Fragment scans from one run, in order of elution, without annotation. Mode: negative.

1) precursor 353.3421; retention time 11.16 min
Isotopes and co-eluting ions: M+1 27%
{"peaks": [[353.341, 100]]}

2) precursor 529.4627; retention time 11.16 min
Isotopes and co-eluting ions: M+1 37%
{"peaks": [[527.446, 11], [529.461, 100]]}

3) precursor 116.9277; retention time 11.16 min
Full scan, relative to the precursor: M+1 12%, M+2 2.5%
{"peaks": [[100.926, 42], [116.929, 100]]}

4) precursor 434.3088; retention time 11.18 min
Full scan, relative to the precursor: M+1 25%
{"peaks": [[313.290, 81], [337.312, 100]]}

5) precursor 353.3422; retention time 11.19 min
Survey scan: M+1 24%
{"peaks": [[353.341, 100]]}

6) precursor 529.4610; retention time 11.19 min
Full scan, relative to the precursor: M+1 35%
{"peaks": [[529.429, 7], [529.460, 100]]}

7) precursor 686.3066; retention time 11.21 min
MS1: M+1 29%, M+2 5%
{"peaks": [[312.293, 13], [324.251, 13], [329.290, 14], [353.345, 19], [534.346, 12], [641.575, 100], [642.580, 31]]}

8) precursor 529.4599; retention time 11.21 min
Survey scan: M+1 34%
{"peaks": [[490.572, 4], [529.463, 100]]}

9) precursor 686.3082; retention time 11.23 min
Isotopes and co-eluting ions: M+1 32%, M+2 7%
{"peaks": [[312.292, 15], [641.573, 100], [642.570, 36]]}

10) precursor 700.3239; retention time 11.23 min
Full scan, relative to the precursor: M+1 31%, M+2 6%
{"peaks": [[264.991, 5], [312.290, 27], [313.294, 3], [345.010, 3], [496.281, 3], [497.277, 3], [641.573, 100], [642.571, 23], [655.612, 3]]}

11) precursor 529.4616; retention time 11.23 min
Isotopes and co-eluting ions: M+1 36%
{"peaks": [[311.298, 4], [529.462, 100]]}

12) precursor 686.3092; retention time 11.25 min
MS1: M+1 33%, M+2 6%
{"peaks": [[134.894, 17], [312.290, 45], [476.276, 14], [641.544, 13], [641.573, 100], [642.569, 20]]}

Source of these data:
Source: Asparagopsis taxiformis
Mass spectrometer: Bruker timsTOF
Preparation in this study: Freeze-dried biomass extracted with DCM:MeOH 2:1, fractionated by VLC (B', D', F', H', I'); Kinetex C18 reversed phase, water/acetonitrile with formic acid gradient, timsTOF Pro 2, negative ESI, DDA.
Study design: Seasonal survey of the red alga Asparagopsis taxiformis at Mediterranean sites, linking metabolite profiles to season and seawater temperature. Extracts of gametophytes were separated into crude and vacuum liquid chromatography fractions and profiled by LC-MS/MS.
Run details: time: Fall; sampling year: 2021; material: gametophyte thalli; fractiontype: I'
Title: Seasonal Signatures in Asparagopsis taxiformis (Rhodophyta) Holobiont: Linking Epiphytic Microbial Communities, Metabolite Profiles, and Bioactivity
